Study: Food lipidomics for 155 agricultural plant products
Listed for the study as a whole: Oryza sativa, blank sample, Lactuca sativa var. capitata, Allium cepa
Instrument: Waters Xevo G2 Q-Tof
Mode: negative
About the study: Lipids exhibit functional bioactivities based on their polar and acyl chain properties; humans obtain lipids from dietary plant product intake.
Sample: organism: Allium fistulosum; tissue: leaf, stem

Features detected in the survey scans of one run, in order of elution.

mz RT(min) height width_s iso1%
282.9211 12.59 2.6e2 2 -
101.9354 12.59 1.9e2 3 -
673.4816 12.59 2.8e2 2 -
148.0540 12.60 4.1e2 1 -
182.8397 12.60 2.1e2 2 -
195.8081 12.61 2.5e2 2 -
692.4306 12.61 1.9e2 1 -
137.0088 12.61 1.8e2 2 -
322.7106 12.62 4.8e2 3 -
142.8835 12.62 4.7e2 5 -
670.4627 12.62 4.3e2 2 -
219.8422 12.62 3.3e2 1 -
136.0506 12.62 2.1e2 2 -
697.4828 12.62 7.6e2 2 -
123.0556 12.62 2.2e2 2 -
182.8359 12.63 2.1e2 2 -
789.3999 12.63 1.8e2 1 -
100.9353 12.64 5.8e2 3 -
106.0401 12.64 5.4e2 2 -
144.8850 12.64 3.7e2 3 -
226.8965 12.64 2.6e2 1 -
127.0490 12.64 2.4e2 2 -
182.8394 12.65 2.0e2 3 -
197.8058 12.67 2.6e2 3 -
187.9435 12.67 3.9e2 3 -
697.4755 12.67 4.6e2 5 -
216.9075 12.67 2.2e2 2 -
691.4358 12.68 4.6e2 4 -
146.9672 12.68 1.8e2 3 -
123.0593 12.68 2.3e2 3 -
672.4641 12.69 3.9e2 3 -
698.4795 12.69 2.0e2 3 -
142.8865 12.70 2.7e2 3 -
320.7158 12.70 4.0e2 6 -
322.7148 12.71 5.5e2 4 -
231.9296 12.71 2.3e2 2 -
789.3929 12.71 4.0e2 2 -
120.0551 12.71 2.3e2 2 -
130.0403 12.71 2.1e2 2 -
694.4488 12.72 3.0e2 3 -
324.7137 12.72 2.6e2 2 -
123.0561 12.72 2.7e2 2 -
182.8382 12.72 2.4e2 3 -
219.8483 12.72 4.2e2 2 -
189.8591 12.73 5.0e2 3 -
137.0354 12.74 2.2e2 3 -
187.9395 12.74 2.3e2 3 -
127.0518 12.75 3.8e2 2 -
195.8078 12.75 2.4e2 2 -
320.7189 12.75 4.8e2 4 -
124.0441 12.75 2.0e2 2 -
177.9048 12.75 1.8e2 2 -
142.8811 12.75 5.5e2 3 -
261.8936 12.75 2.0e2 3 -
769.4242 12.76 1.9e2 1 -
216.9084 12.76 2.5e2 2 -
169.8770 12.77 3.4e2 2 -
697.4819 12.77 5.7e2 4 -
221.8413 12.78 3.4e2 2 -
106.0405 12.78 3.4e2 4 -
191.8595 12.78 2.4e2 2 -
123.0590 12.78 1.9e2 3 -
670.4537 12.79 7.3e2 3 -
672.4646 12.79 5.3e2 2 -
187.9435 12.80 7.1e2 1 -
363.9462 12.80 1.9e2 2 -
324.7094 12.80 2.8e2 2 -
150.0640 12.80 2.3e2 2 -
219.8455 12.81 5.4e2 6 -
187.8618 12.81 3.8e2 2 -
148.0491 12.82 2.8e2 2 -
160.8387 12.82 2.6e2 5 -
692.4349 12.82 5.1e2 2 -
261.8903 12.83 2.7e2 3 -
691.4294 12.83 3.9e2 1 -
136.0506 12.83 4.5e2 2 -
187.8640 12.83 2.2e2 3 -
221.8468 12.84 2.7e2 2 -
359.8795 12.84 1.8e2 3 -
162.8384 12.85 3.8e2 3 -
130.9686 12.85 2.1e2 2 -
691.4379 12.87 5.4e2 5 -
696.4804 12.87 3.8e2 3 -
670.4626 12.87 4.4e2 3 -
693.4551 12.88 7.5e2 3 -
106.0452 12.88 3.9e2 1 -
324.7185 12.88 2.9e2 5 -
137.0293 12.88 2.3e2 2 -
318.9309 12.90 2.8e2 2 -
146.8805 12.90 2.5e2 3 -
158.9785 12.90 2.5e2 2 -
107.0252 12.90 2.5e2 3 -
144.8837 12.91 5.9e2 2 -
182.8380 12.91 4.6e2 3 -
100.9349 12.91 2.8e2 3 -
304.9116 12.92 5.5e2 3 -
670.4545 12.92 4.6e2 2 -
146.9651 12.92 2.7e2 3 -
124.0534 12.92 2.0e2 1 -
320.7152 12.92 4.3e2 2 -
